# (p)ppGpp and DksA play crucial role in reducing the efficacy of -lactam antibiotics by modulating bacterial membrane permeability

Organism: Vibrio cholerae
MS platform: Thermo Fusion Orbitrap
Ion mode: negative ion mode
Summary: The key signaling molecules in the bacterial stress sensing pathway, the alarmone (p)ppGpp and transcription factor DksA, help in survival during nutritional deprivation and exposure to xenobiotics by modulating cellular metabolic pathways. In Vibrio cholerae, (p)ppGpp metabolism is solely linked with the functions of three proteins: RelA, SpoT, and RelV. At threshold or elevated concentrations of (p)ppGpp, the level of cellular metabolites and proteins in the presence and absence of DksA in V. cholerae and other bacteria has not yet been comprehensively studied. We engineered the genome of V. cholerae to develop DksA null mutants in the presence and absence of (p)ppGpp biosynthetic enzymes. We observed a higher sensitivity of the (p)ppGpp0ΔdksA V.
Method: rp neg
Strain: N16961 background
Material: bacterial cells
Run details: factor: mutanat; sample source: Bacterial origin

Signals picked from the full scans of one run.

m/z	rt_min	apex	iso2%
300.9024	8.73	1.6e4	-
351.0449	8.73	1.4e4	-
396.9944	8.73	1.0e4	-
343.9789	8.73	1.0e4	-
345.0181	8.73	8.4e3	-
363.0287	8.73	7.4e3	-
333.0545	8.73	6.5e3	-
395.0348	8.73	6.3e3	-
289.0080	8.76	3.3e4	-
311.0134	8.76	3.1e4	-
324.9931	8.76	2.9e4	-
252.9907	8.76	2.6e4	-
218.9887	8.76	2.3e4	-
202.9937	8.76	2.1e4	-
327.0054	8.76	2.0e4	-
363.0089	8.76	1.5e4	-
342.0025	8.76	1.5e4	-
384.8624	8.76	9.0e3	-
292.9870	8.79	2.7e4	-
260.9967	8.79	2.6e4	-
247.0977	8.79	2.6e4	-
215.9218	8.79	2.4e4	-
243.9563	8.79	1.6e4	-
298.9965	8.79	1.4e4	-
162.9987	8.79	1.0e4	-
386.0091	8.79	9.9e3	-
284.9806	8.79	8.3e3	-
159.0074	8.79	7.8e3	-
354.9837	8.82	3.2e4	-
380.9994	8.82	2.2e4	-
368.8899	8.82	1.9e4	-
317.0230	8.82	1.9e4	-
413.0257	8.82	1.3e4	-
300.9685	8.82	1.1e4	-
94.9249	8.82	9.6e3	-
403.9993	8.82	9.3e3	-
498.9160	8.82	9.1e3	-
391.8969	8.85	2.1e4	-
297.0170	8.85	1.5e4	-
159.9792	8.85	1.5e4	-
224.9793	8.85	1.4e4	-
430.9284	8.85	1.3e4	-
269.0219	8.85	1.3e4	-
279.1274	8.85	1.2e4	-
249.9640	8.85	1.0e4	-
200.9981	8.85	9.4e3	-
377.0245	8.85	8.5e3	-
356.0235	8.85	8.1e3	-
303.0074	8.88	2.8e4	-
223.0969	8.88	2.4e4	-
401.0418	8.88	2.3e4	-
481.0118	8.88	2.2e4	-
160.9760	8.88	1.7e4	-
379.9312	8.88	1.5e4	-
459.8843	8.88	1.4e4	-
148.9496	8.88	1.4e4	-
371.0150	8.91	2.6e4	-
130.9835	8.91	1.8e4	-
436.8772	8.91	1.2e4	-
551.0159	8.91	1.1e4	-
352.9122	8.91	1.0e4	-
228.9636	8.91	8.8e3	-
343.0194	8.94	2.8e4	-
322.9774	8.94	2.8e4	-
250.9950	8.94	2.5e4	-
94.9948	8.94	1.7e4	-
445.0317	8.94	1.3e4	-
477.0380	8.94	1.1e4	-
249.0157	8.94	9.3e3	-
283.0014	8.97	3.2e4	-
323.9095	8.97	3.0e4	-
415.0213	8.97	2.6e4	-
367.0198	8.97	2.6e4	-
318.9985	8.97	2.0e4	-
537.9006	8.97	2.0e4	-
255.0062	8.97	1.8e4	-
270.9812	8.97	1.8e4	-
254.9863	8.97	1.8e4	-
312.9919	8.97	1.5e4	-
429.0368	8.97	1.5e4	-
402.9849	8.97	1.3e4	-
301.0076	8.97	1.3e4	-
91.0141	8.97	1.2e4	-
578.8691	8.97	1.2e4	-
375.9852	8.97	1.1e4	-
216.9372	8.97	1.1e4	-
362.9411	9.00	3.3e4	-
514.8935	9.00	2.7e4	-
261.1134	9.00	2.7e4	-
347.0137	9.00	1.9e4	-
407.0141	9.00	1.8e4	-
146.9613	9.00	1.7e4	-
220.9844	9.00	1.7e4	-
227.0112	9.00	1.6e4	-
605.8881	9.00	1.2e4	-
329.0231	9.00	9.6e3	-
274.9924	9.03	3.0e4	-
520.9104	9.03	3.0e4	-
348.9932	9.03	2.2e4	-
588.8979	9.03	1.8e4	-
510.8815	9.03	1.8e4	-
349.0292	9.03	1.8e4	-
330.9824	9.03	1.7e4	-
359.9929	9.03	1.5e4	-
228.9029	9.03	1.4e4	-
527.8718	9.03	1.3e4	-
389.0252	9.03	1.2e4	-
383.0512	9.03	1.1e4	-
483.0283	9.03	1.1e4	-
114.9897	9.03	1.1e4	-
339.0048	9.06	2.7e4	-
315.0075	9.06	2.6e4	-
447.0273	9.06	2.4e4	-
286.9923	9.06	2.4e4	-
463.0212	9.06	2.1e4	-
221.0820	9.06	2.0e4	-
316.9869	9.06	1.9e4	-
235.0001	9.06	1.5e4	-
236.9793	9.06	1.4e4	-
397.0306	9.06	1.4e4	-
307.0185	9.09	2.8e4	-
404.9806	9.09	2.5e4	-
267.0063	9.09	2.3e4	-
312.9897	9.09	2.2e4	-
353.0245	9.09	1.6e4	-
321.0142	9.09	1.5e4	-
99.9256	9.09	1.4e4	-
527.0345	9.09	1.4e4	-
317.9515	9.09	9.8e3	-
583.0226	9.09	9.3e3	-
162.9823	9.12	2.7e4	-
319.0186	9.12	2.4e4	-
342.9837	9.12	2.2e4	-
214.9937	9.12	2.1e4	-
299.0123	9.12	2.0e4	-
417.1558	9.12	1.9e4	-
375.0259	9.12	1.7e4	-
293.0027	9.12	1.6e4	-
577.0312	9.12	1.5e4	-
385.0307	9.12	1.5e4	-
374.9067	9.15	3.3e4	-
258.9812	9.15	3.1e4	-
240.9289	9.15	2.1e4	-
295.0018	9.15	1.8e4	-
366.9837	9.15	1.7e4	-
313.0102	9.15	1.7e4	-
427.0209	9.15	1.6e4	-
296.8905	9.15	1.3e4	-
799.4539	9.15	1.3e4	-
381.0356	9.15	1.1e4	-
272.9969	9.18	3.4e4	-
294.9536	9.18	3.3e4	-
174.0020	9.18	2.2e4	-
433.0480	9.18	2.0e4	-
292.9827	9.18	1.8e4	-
376.9037	9.18	1.2e4	-
461.0431	9.18	1.1e4	-
313.1196	9.21	3.0e4	-
453.0175	9.21	2.3e4	-
403.0212	9.21	2.2e4	-
398.9899	9.21	2.0e4	-
359.0128	9.21	1.6e4	-
484.9883	9.21	1.2e4	-
413.0417	9.21	1.2e4	-
411.0068	9.24	3.3e4	-
463.1612	9.24	3.3e4	-
439.0012	9.24	3.0e4	-
296.9778	9.24	2.9e4	-
290.9874	9.24	2.9e4	-
445.0112	9.24	2.2e4	-
178.9937	9.24	1.7e4	-
463.0385	9.24	1.5e4	-
92.9278	9.24	1.4e4	-
416.9807	9.24	1.4e4	-
243.0062	9.24	1.3e4	-
454.9777	9.24	1.3e4	-
495.0449	9.24	1.2e4	-
561.0010	9.24	1.1e4	-
515.0145	9.27	3.5e4	-
406.9957	9.27	3.1e4	-
483.0448	9.27	2.5e4	-
377.0038	9.27	2.4e4	-
515.0510	9.27	2.1e4	-
379.0197	9.27	1.8e4	-
349.0089	9.27	1.8e4	-
435.0273	9.27	1.6e4	-
372.9744	9.27	1.6e4	-
465.0542	9.27	1.6e4	-
607.0221	9.27	1.2e4	-
317.0028	9.29	3.4e4	-
365.0041	9.29	3.2e4	-
157.0117	9.29	3.1e4	-
357.0154	9.29	2.7e4	-
443.0133	9.29	2.2e4	-
368.9991	9.29	1.9e4	-
329.2335	9.29	1.9e4	-
308.9164	9.29	1.8e4	-
425.0224	9.29	1.8e4	-
310.9932	9.29	1.7e4	-
509.0234	9.29	1.6e4	-
339.0247	9.29	1.5e4	-
328.9039	9.29	1.2e4	-
397.0103	9.32	2.8e4	-
442.8941	9.32	2.5e4	-
399.0261	9.32	2.4e4	-
529.0300	9.32	2.2e4	-
312.9919	9.32	2.1e4	-
411.0259	9.32	1.7e4	-
543.0459	9.32	1.5e4	-
459.0273	9.32	1.2e4	-
565.0114	9.35	3.3e4	-
499.0198	9.35	3.3e4	-
468.9928	9.35	3.2e4	-
547.0208	9.35	3.1e4	-
436.9868	9.35	3.0e4	-
579.0271	9.35	3.0e4	-
533.0416	9.35	2.9e4	-
497.0241	9.35	2.9e4	-
471.0079	9.35	2.9e4	-
393.0163	9.35	2.8e4	-
479.0136	9.35	2.7e4	-
363.0056	9.35	2.7e4	-
463.0020	9.35	2.6e4	-
429.0165	9.35	2.6e4	-
481.0291	9.35	2.5e4	-
421.0111	9.35	2.4e4	-
424.9861	9.35	2.4e4	-
480.3097	9.35	2.2e4	-
480.9926	9.35	2.2e4	-
561.0363	9.35	2.2e4	-
401.0215	9.35	2.1e4	-
461.0229	9.35	2.0e4	-
369.0152	9.35	2.0e4	-
326.9035	9.35	1.9e4	-
345.0147	9.35	1.9e4	-
383.0153	9.35	1.8e4	-
595.0217	9.35	1.8e4	-
479.0336	9.35	1.7e4	-
457.0291	9.35	1.7e4	-
280.9858	9.35	1.7e4	-
448.9870	9.35	1.7e4	-
391.0199	9.35	1.5e4	-
394.9945	9.38	3.0e4	-
392.9806	9.38	2.7e4	-
384.9902	9.38	2.6e4	-
431.0324	9.38	2.4e4	-
258.9161	9.38	1.8e4	-
298.9762	9.38	1.5e4	-
336.9891	9.38	1.5e4	-
511.0397	9.38	1.4e4	-
377.0213	9.38	1.2e4	-
389.0218	9.38	1.2e4	-
449.0428	9.38	1.2e4	-
364.9849	9.41	2.5e4	-
344.9792	9.44	2.6e4	-
332.9790	9.44	2.4e4	-
362.9879	9.44	2.4e4	-
366.9994	9.47	2.4e4	-
381.0151	9.47	2.0e4	-
380.9962	9.50	3.2e4	-
400.9855	9.50	3.0e4	-
330.9995	9.50	2.7e4	-
486.9837	9.50	2.4e4	-
421.0280	9.50	1.5e4	-
419.0123	9.53	3.4e4	-
428.9973	9.53	3.3e4	-
399.0058	9.53	3.2e4	-
535.0206	9.53	2.4e4	-
409.0103	9.53	2.3e4	-
513.0353	9.53	2.3e4	-
401.0029	9.53	1.8e4	-
389.0048	9.53	1.6e4	-
170.9442	9.53	1.4e4	-
583.0021	9.56	3.3e4	-
531.0261	9.56	3.2e4	-
550.9956	9.56	3.0e4	-
461.0038	9.56	2.7e4	-
518.9896	9.56	2.7e4	-
456.9917	9.56	2.6e4	-
387.0059	9.56	2.5e4	-
450.9825	9.56	2.4e4	-
438.9825	9.56	2.3e4	-
485.0239	9.56	2.2e4	-
547.0573	9.56	1.9e4	-
160.8419	9.56	1.9e4	-
517.0300	9.56	1.8e4	-
489.0354	9.56	1.6e4	-
645.0180	9.56	1.5e4	-
527.0511	9.56	1.4e4	-
499.0397	9.56	1.4e4	-
597.0178	9.59	3.4e4	-
565.0478	9.59	3.1e4	-
514.9951	9.59	2.8e4	-
475.0194	9.59	2.7e4	-
511.0199	9.59	2.7e4	-
661.0302	9.59	2.5e4	-
412.9853	9.59	2.2e4	-
441.0163	9.59	1.8e4	-
467.0333	9.59	1.7e4	-
433.0277	9.59	1.7e4	-
493.0293	9.59	1.6e4	-
473.0230	9.59	1.5e4	-
380.9793	9.59	1.3e4	-
352.9840	9.62	3.1e4	-
404.9968	9.62	2.8e4	-
368.9792	9.62	2.8e4	-
427.0009	9.62	2.5e4	-
553.0110	9.62	2.5e4	-
442.9952	9.62	2.1e4	-
336.9730	9.62	1.9e4	-
320.9779	9.62	1.6e4	-
462.9825	9.62	1.6e4	-
627.0276	9.62	1.5e4	-
101.9336	9.62	1.2e4	-
488.9984	9.65	2.9e4	-
521.0049	9.65	2.8e4	-
563.0321	9.65	2.8e4	-
647.0148	9.65	2.7e4	-
444.9916	9.65	2.6e4	-
431.0120	9.65	2.6e4	-
527.0139	9.65	2.4e4	-
491.0136	9.65	2.4e4	-
506.9891	9.65	2.4e4	-
348.9902	9.65	2.3e4	-
611.0333	9.65	2.2e4	-
559.0206	9.65	2.1e4	-
617.0242	9.65	1.9e4	-
693.0365	9.65	1.9e4	-
659.0511	9.65	1.9e4	-
643.0391	9.65	1.8e4	-
523.0196	9.65	1.7e4	-
162.8390	9.65	1.7e4	-
579.0637	9.65	1.4e4	-
413.0213	9.65	1.4e4	-
581.0428	9.65	1.3e4	-
529.0106	9.68	3.4e4	-
497.0043	9.68	3.3e4	-
701.0232	9.68	3.2e4	-
414.9819	9.68	3.0e4	-
449.0049	9.68	2.8e4	-
615.0449	9.68	2.8e4	-
446.9879	9.68	2.8e4	-
600.9927	9.68	2.8e4	-
629.0240	9.68	2.7e4	-
503.0145	9.68	2.7e4	-
439.0191	9.68	2.3e4	-
478.9943	9.68	2.2e4	-
711.0274	9.68	2.2e4	-
477.0171	9.68	2.1e4	-
545.0417	9.68	2.0e4	-
459.0072	9.68	2.0e4	-
557.0236	9.68	2.0e4	-
591.0267	9.68	1.9e4	-
495.0272	9.68	1.8e4	-
471.0254	9.68	1.8e4	-
593.0428	9.68	1.7e4	-
395.0138	9.68	1.7e4	-
498.9839	9.68	1.5e4	-
460.9871	9.68	1.4e4	-
683.0324	9.71	3.4e4	-
561.0170	9.71	3.2e4	-
457.0094	9.71	3.0e4	-
552.9918	9.71	2.8e4	-
697.0478	9.71	2.7e4	-
413.0044	9.71	2.7e4	-
632.9990	9.71	2.7e4	-
679.0210	9.71	2.6e4	-
665.0053	9.71	2.6e4	-
647.0511	9.71	2.6e4	-
430.9952	9.71	2.6e4	-
451.0186	9.71	2.6e4	-
476.9978	9.71	2.4e4	-
543.0264	9.71	2.4e4	-
425.0042	9.71	2.4e4	-
559.0015	9.71	2.2e4	-
507.0259	9.71	2.1e4	-
562.9958	9.71	2.0e4	-
515.0314	9.71	1.7e4	-
541.0301	9.71	1.7e4	-
661.0663	9.71	1.6e4	-
620.9984	9.71	1.6e4	-
418.9763	9.71	1.5e4	-
525.0353	9.71	1.3e4	-
590.9890	9.74	3.2e4	-
482.9886	9.74	3.0e4	-
665.0418	9.74	3.0e4	-
649.0107	9.74	2.9e4	-
509.0042	9.74	2.7e4	-
645.0357	9.74	2.7e4	-
525.0170	9.74	2.6e4	-
538.9957	9.74	2.5e4	-
489.0161	9.74	2.3e4	-
679.0570	9.74	2.3e4	-
568.9867	9.74	2.2e4	-
558.9827	9.74	2.1e4	-
545.0239	9.74	2.1e4	-
597.0542	9.74	2.1e4	-
476.9795	9.74	2.1e4	-
627.0451	9.74	2.0e4	-
691.0211	9.74	2.0e4	-
